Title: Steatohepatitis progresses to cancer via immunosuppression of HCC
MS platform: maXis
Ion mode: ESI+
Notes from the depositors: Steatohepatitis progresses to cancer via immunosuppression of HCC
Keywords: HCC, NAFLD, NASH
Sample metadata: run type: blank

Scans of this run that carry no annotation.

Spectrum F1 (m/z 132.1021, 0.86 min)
INTENSE: 132.1047 / 86.0978 | MODERATE: 87.0989 / 84.9640

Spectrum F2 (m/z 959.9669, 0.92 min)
INTENSE: 959.9697 | MODERATE: 957.9827 / 779.2527 / 548.4260 / 373.2232 / 339.2191 | FAINT: 860.6785 / 815.0392 / 453.9502 / 397.2464

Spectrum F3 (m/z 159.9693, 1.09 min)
INTENSE: 159.9675 / 141.9606 | MODERATE: 154.9660 / 134.9914 / 131.9755 / 121.0323 / 114.9559 / 113.9659 / 98.9764 / 97.9711

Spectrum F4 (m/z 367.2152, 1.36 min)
INTENSE: 339.2155 / 337.2047 | MODERATE: 358.2319 / 357.2290 / 355.2059 / 340.2138 / 319.2010 / 319.1450 | FAINT: 333.2348 / 328.9644

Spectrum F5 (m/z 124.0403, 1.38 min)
INTENSE: 124.0409 | MODERATE: 84.9605 / 81.0711 | FAINT: 80.0541

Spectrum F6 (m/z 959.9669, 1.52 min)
INTENSE: 959.9702 | MODERATE: 957.9886 / 886.6328 / 843.4266 / 750.8342 / 713.9489 / 678.4055 / 546.6709 / 459.9368 / 406.9434

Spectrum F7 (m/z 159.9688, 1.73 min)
INTENSE: 159.9690 | MODERATE: 146.9628 / 135.0285 / 134.9976 / 134.0132 / 132.9733 / 127.9738 / 117.9598 / 97.9703

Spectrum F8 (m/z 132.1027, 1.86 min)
INTENSE: 132.1035 / 86.0993 | MODERATE: 113.9655 / 86.0637 | FAINT: 116.0678 / 112.0260

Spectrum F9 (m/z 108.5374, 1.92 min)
INTENSE: 98.0162 / 94.0247 / 87.0076 / 86.0002 / 77.9997

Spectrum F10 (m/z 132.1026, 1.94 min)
INTENSE: 132.1034 / 86.0992 | MODERATE: 120.0263 / 116.0366 / 93.9540 | FAINT: 108.9165

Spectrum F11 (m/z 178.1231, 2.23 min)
INTENSE: 178.1247 | MODERATE: 169.0515 / 167.0240 / 149.0137 / 128.9468 / 119.0586 / 86.9757 | FAINT: 132.8369 / 119.0442 / 107.0087

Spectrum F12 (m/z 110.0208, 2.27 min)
INTENSE: 99.0153 / 96.0109 / 87.0057 | MODERATE: 110.0198 / 107.0230 / 97.0127 / 91.0066

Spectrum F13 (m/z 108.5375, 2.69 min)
INTENSE: 96.0119 / 87.0067 | MODERATE: 78.0019 | FAINT: 98.0163 / 96.0959 / 86.0097

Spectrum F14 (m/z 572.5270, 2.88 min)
INTENSE: 526.5051 | MODERATE: 527.0126 / 526.9596 / 453.9474 / 451.4965 / 436.9464 / 289.9983 / 232.9729 / 225.0926 / 174.0558

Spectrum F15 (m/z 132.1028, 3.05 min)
INTENSE: 132.1034 / 86.0981 | FAINT: 127.0763 / 123.9797 / 119.0316

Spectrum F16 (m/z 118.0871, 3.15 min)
INTENSE: 118.0879 | FAINT: 116.9946

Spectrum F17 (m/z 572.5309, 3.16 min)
INTENSE: 527.0083 / 526.5098 | MODERATE: 540.4820 / 513.2874 / 473.9503 / 433.8047 / 371.9343 / 288.9421 / 167.0239 / 131.0030

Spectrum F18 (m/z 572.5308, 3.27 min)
INTENSE: 526.5042 | MODERATE: 527.0074 / 439.1925 / 427.4491 / 337.1977 / 306.8845 / 293.0594 / 227.9172 / 149.0118 / 131.0029

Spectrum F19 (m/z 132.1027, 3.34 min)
INTENSE: 132.1035 / 86.0986 | MODERATE: 113.9639 / 87.1030 | FAINT: 122.0195 / 114.9654 / 98.9692

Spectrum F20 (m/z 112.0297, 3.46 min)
INTENSE: 112.0296 | MODERATE: 99.0197 / 97.0167 / 93.0229 / 88.0274 / 84.0175 / 76.0092

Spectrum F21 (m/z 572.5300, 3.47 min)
INTENSE: 526.5034 | MODERATE: 527.0023 / 434.0863 / 390.1717 / 338.2060 / 337.2275 / 278.9547 / 246.9169 / 149.0098 / 130.9976

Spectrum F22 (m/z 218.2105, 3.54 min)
INTENSE: 218.2103 | MODERATE: 209.0145 / 196.0274 / 195.1910 / 195.0155 / 177.0087 / 88.0810 | FAINT: 190.9560 / 168.0251 / 109.1020

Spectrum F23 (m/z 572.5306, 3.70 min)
INTENSE: 526.5084 | MODERATE: 548.5209 / 545.9496 / 527.0112 / 507.4888 / 498.4955 / 375.0659 / 221.9959 / 149.0108 / 143.1175

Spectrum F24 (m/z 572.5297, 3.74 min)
INTENSE: 526.5081 | MODERATE: 547.5282 / 547.0334 / 531.5153 / 527.0080 / 484.9367 / 426.0662 / 400.0538 / 279.9926 / 131.0005

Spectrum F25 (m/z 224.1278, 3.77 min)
INTENSE: 224.1257 | MODERATE: 207.1176 / 205.1039 / 180.9838 / 179.1232 / 177.9769 / 154.0832 / 152.1101 / 149.0135 / 137.0946

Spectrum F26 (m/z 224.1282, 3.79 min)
INTENSE: 224.1289 | MODERATE: 199.9847 / 196.9916 / 195.0161 / 182.9787 / 182.9473 / 115.0366 | FAINT: 159.9749 / 152.1115 / 89.0612

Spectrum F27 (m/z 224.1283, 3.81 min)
INTENSE: 206.1954 / 200.1046 / 170.9922 / 159.0657 / 150.0931 / 137.0182 / 135.0500 / 128.9971 / 123.1168 / 111.1144

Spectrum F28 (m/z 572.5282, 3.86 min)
INTENSE: 526.5068 | MODERATE: 527.0023 / 451.4985 / 443.2756 / 438.2116 / 353.0045 / 337.2101 / 288.1903 / 235.0759 / 219.0689

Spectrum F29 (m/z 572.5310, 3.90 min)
INTENSE: 526.5071 | MODERATE: 570.3084 / 527.0562 / 526.1368 / 449.5029 / 372.0497 / 355.1390 / 303.1166 / 159.0153 / 131.0039

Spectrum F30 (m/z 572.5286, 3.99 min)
INTENSE: 526.5076 | MODERATE: 535.5048 / 529.0082 / 527.5143 / 527.1888 / 527.0024 / 335.0044 / 194.0006 / 167.0245 / 131.0013

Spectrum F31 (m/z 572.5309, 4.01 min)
INTENSE: 526.5048 | MODERATE: 547.8188 / 527.0085 / 526.7526 / 507.4908 / 339.2328 / 318.9505 / 285.9945 / 181.0401 / 149.0178

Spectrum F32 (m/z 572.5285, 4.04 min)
INTENSE: 526.5023 | MODERATE: 527.0032 / 434.4957 / 427.1335 / 346.1614 / 343.0127 / 288.8145 / 257.9371 / 131.0016 / 119.0037

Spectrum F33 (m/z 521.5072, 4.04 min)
INTENSE: 507.4988 / 498.4853 | MODERATE: 508.0153 / 489.4802 / 395.4752 / 344.2028 / 337.1934 / 319.1941 / 288.1118 / 221.1396

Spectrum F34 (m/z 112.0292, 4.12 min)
INTENSE: 112.0291 / 98.0196 / 93.0228 | MODERATE: 106.0166 / 99.0215 / 97.0289 / 97.0101 / 94.0305 / 88.0051 / 84.0183

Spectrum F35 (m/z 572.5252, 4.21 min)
INTENSE: 527.0094 / 526.5047 / 131.0029 | MODERATE: 474.9767 / 460.6688 / 451.4898 / 413.9379 / 339.2136 / 313.0900 / 149.0148

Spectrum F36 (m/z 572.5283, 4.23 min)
INTENSE: 527.0101 / 526.5040 | MODERATE: 557.0756 / 453.1617 / 410.2632 / 330.8706 / 320.1540 / 248.9177 / 202.0222 / 131.0043

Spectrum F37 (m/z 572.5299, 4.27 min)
INTENSE: 526.5084 | MODERATE: 535.5130 / 529.5038 / 527.5369 / 451.9579 / 420.9097 / 292.0501 / 167.0197 / 131.0028 / 87.0439

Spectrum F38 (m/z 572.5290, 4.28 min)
INTENSE: 526.5123 | MODERATE: 570.2886 / 527.4968 / 527.0119 / 451.4855 / 438.0388 / 386.4775 / 376.1257 / 167.0240 / 149.0111

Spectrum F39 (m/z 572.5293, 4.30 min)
INTENSE: 526.5054 | MODERATE: 559.6436 / 526.9984 / 409.1828 / 369.2814 | FAINT: 526.5961 / 526.1841 / 455.4007 / 446.0300 / 175.0159

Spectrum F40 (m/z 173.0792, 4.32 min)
INTENSE: 173.0780 / 150.0149 / 132.0060 | MODERATE: 169.9737 / 149.9446 / 130.0779 / 88.0139 / 84.9605 | FAINT: 131.9202 / 123.9706

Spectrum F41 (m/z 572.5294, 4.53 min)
INTENSE: 527.0165 / 526.5052 | MODERATE: 547.0190 / 527.5176 / 411.9757 / 360.1773 / 337.1952 / 327.9533 / 308.7834 / 149.0146

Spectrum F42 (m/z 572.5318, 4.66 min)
INTENSE: 526.5151 | MODERATE: 531.4922 / 527.5046 / 471.2203 / 451.4902 / 408.9436 / 275.9561 / 179.0119 / 167.0234 / 149.0083

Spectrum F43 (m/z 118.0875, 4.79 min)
INTENSE: 118.0870 | MODERATE: 86.9730

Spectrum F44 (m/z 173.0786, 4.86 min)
INTENSE: 173.0787 / 150.0154 | MODERATE: 171.0179 / 167.0167 / 132.0063 / 131.9329 / 130.0634 / 128.9750 / 126.0336 / 108.9170

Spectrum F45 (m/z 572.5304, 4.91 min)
INTENSE: 526.5010 | MODERATE: 565.9510 / 535.5141 / 525.2152 / 442.4829 / 433.9181 / 400.1237 / 398.9958 / 384.1070 / 283.0084

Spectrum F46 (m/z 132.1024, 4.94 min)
INTENSE: 132.1038 / 86.0983 | MODERATE: 100.9455 | FAINT: 129.9841 / 122.0172 / 113.9651 / 99.0062 / 87.1033 / 87.0926

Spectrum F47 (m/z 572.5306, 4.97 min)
INTENSE: 526.5037 | MODERATE: 565.9647 / 527.0115 / 526.7512 / 475.7263 / 475.1703 / 395.4843 / 305.9392 / 188.0126 / 119.0178

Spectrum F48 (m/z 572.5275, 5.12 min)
INTENSE: 527.0096 / 526.5039 | MODERATE: 569.8309 / 535.4155 / 501.1714 / 486.0243 / 397.9775 / 391.9037 / 330.8710 / 227.0595

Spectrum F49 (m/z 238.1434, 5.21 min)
INTENSE: 238.1428 / 178.1226 | FAINT: 230.1015 / 217.0633 / 209.0404 / 202.1367 / 185.1296 / 178.0783 / 174.9688 / 149.0636

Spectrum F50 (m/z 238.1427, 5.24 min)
INTENSE: 238.1442 / 178.1239 | MODERATE: 216.9976 / 203.1053 / 199.0672 / 178.0206 / 89.0656 | FAINT: 214.0530 / 155.9802 / 77.0071

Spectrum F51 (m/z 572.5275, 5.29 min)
INTENSE: 526.5104 | MODERATE: 552.7363 / 527.4896 / 508.0640 / 457.5482 / 339.2249 / 270.9198 / 187.9997 / 149.0168 / 121.1122

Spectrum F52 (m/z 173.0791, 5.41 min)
INTENSE: 173.0802 | MODERATE: 150.0147 / 132.9567 / 132.0047 / 131.9292 / 130.0610 / 128.9749 / 122.0238 | FAINT: 128.9477 / 97.8602

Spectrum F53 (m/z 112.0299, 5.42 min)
INTENSE: 112.0293 / 99.0219 | MODERATE: 98.0189 / 94.8657 / 93.0233 / 88.0257

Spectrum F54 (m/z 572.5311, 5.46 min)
INTENSE: 526.5076 | MODERATE: 547.0093 / 527.0381 / 445.1097 / 391.2465 / 379.1378 / 260.1033 / 240.0911 / 223.9867 / 149.0102

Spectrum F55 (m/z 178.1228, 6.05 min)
INTENSE: 178.1251 | MODERATE: 149.0145 | FAINT: 167.0208 / 91.0556 / 83.0878

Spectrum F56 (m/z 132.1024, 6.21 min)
INTENSE: 132.1038 / 86.0993 | MODERATE: 112.0300 / 87.1014 | FAINT: 121.0338 / 113.9659 / 93.0218 / 90.9521

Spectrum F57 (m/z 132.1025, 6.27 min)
INTENSE: 132.1046 / 86.0984 | FAINT: 122.0221 / 87.1028

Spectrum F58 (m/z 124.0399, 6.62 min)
INTENSE: 124.0406 | FAINT: 113.9641

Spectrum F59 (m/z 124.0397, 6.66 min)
INTENSE: 124.0401 | FAINT: 107.0069

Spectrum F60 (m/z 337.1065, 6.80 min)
INTENSE: 337.1033 | MODERATE: 333.2528 / 331.2125 / 326.7648 / 305.1272 / 295.7007 / 258.1849 / 242.8689 / 236.9454 / 158.0405
